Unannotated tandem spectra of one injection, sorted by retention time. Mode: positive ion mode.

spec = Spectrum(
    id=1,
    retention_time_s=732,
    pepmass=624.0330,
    ms2=[
    (289.9428, 21),
    (393.9667, 32),
    (413.9761, 22),
    (455.9839, 26),
    (475.9915, 36),
    (477.9878, 51),
    (540.0049, 116),
    (558.0176, 42),
    (622.0297, 999),
    (624.0316, 37)
]
)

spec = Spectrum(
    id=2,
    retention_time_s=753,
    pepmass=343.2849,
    ms2=[
    (122.1052, 93),
    (125.0007, 249),
    (184.0721, 999),
    (186.9120, 93),
    (206.9247, 88),
    (215.9037, 97),
    (215.9358, 111),
    (264.2686, 610),
    (265.2751, 205),
    (296.2935, 99)
]
)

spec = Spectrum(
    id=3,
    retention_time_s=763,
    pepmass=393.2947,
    ms2=[
    (162.9479, 212),
    (180.9583, 142),
    (184.0729, 472),
    (262.2538, 334),
    (263.2568, 181),
    (264.2641, 213),
    (321.2057, 190),
    (337.2084, 139),
    (358.2340, 121),
    (393.2954, 999)
]
)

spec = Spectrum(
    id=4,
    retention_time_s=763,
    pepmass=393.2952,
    ms2=[
    (162.9442, 350),
    (184.0722, 382),
    (239.1413, 206),
    (262.2497, 270),
    (264.2599, 189),
    (281.1724, 182),
    (321.2004, 229),
    (339.2243, 268),
    (362.2625, 309),
    (393.3004, 999)
]
)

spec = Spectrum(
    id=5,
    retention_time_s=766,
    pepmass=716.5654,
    ms2=[
    (184.0725, 567),
    (185.0793, 94),
    (252.2699, 212),
    (264.2692, 999),
    (282.2752, 210),
    (506.4950, 145),
    (518.4901, 270),
    (520.5125, 109),
    (536.5065, 240),
    (537.5051, 107)
]
)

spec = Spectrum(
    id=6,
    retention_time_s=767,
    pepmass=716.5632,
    ms2=[
    (184.0720, 625),
    (252.2677, 259),
    (264.2673, 999),
    (265.2727, 313),
    (282.2782, 177),
    (518.4891, 311),
    (519.4946, 176),
    (520.5016, 111),
    (536.5018, 109),
    (698.5547, 185)
]
)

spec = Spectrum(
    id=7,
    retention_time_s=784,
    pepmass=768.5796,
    ms2=[
    (146.9822, 119),
    (184.0728, 999),
    (623.4989, 78),
    (624.5071, 175),
    (625.5008, 115),
    (707.4893, 84),
    (708.5083, 90),
    (709.5073, 94),
    (710.5074, 64),
    (768.5799, 103)
]
)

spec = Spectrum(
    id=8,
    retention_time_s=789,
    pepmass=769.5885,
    ms2=[
    (125.0006, 57),
    (146.9811, 249),
    (184.0725, 999),
    (185.0732, 68),
    (707.4843, 77),
    (708.4991, 55),
    (709.5169, 142),
    (710.5146, 46),
    (766.5683, 109),
    (769.5987, 88)
]
)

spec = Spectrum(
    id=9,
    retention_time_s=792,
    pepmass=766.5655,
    ms2=[
    (146.9819, 267),
    (184.0733, 999),
    (185.0766, 118),
    (279.2677, 130),
    (623.4943, 142),
    (624.5081, 135),
    (625.5148, 159),
    (707.4966, 186),
    (709.5123, 124),
    (766.5625, 195)
]
)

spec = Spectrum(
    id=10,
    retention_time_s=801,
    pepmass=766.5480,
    ms2=[
    (124.9999, 115),
    (146.9801, 250),
    (184.0728, 999),
    (185.0730, 119),
    (341.3061, 107),
    (625.5143, 449),
    (626.5217, 239),
    (707.4983, 174),
    (708.4960, 125),
    (709.5139, 168)
]
)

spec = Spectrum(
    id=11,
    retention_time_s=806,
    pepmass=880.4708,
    ms2=[
    (104.1049, 164),
    (147.9862, 100),
    (305.9822, 999),
    (306.9828, 269),
    (307.9808, 162),
    (624.2239, 128),
    (740.7757, 100),
    (742.5589, 102),
    (814.5538, 121),
    (880.4814, 310)
]
)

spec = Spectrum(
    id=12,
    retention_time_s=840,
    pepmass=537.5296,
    ms2=[
    (123.1145, 87),
    (175.0445, 95),
    (252.0459, 94),
    (264.2686, 551),
    (265.2682, 125),
    (281.2958, 358),
    (282.2760, 999),
    (283.2805, 165),
    (299.3083, 394),
    (495.3470, 81)
]
)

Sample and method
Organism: Mus musculus
Acquired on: maXis
Study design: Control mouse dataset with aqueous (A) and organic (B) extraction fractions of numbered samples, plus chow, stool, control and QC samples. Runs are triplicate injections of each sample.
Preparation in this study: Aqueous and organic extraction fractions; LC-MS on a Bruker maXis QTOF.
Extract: aqueous
Dataset: Mouse dataset
MassIVE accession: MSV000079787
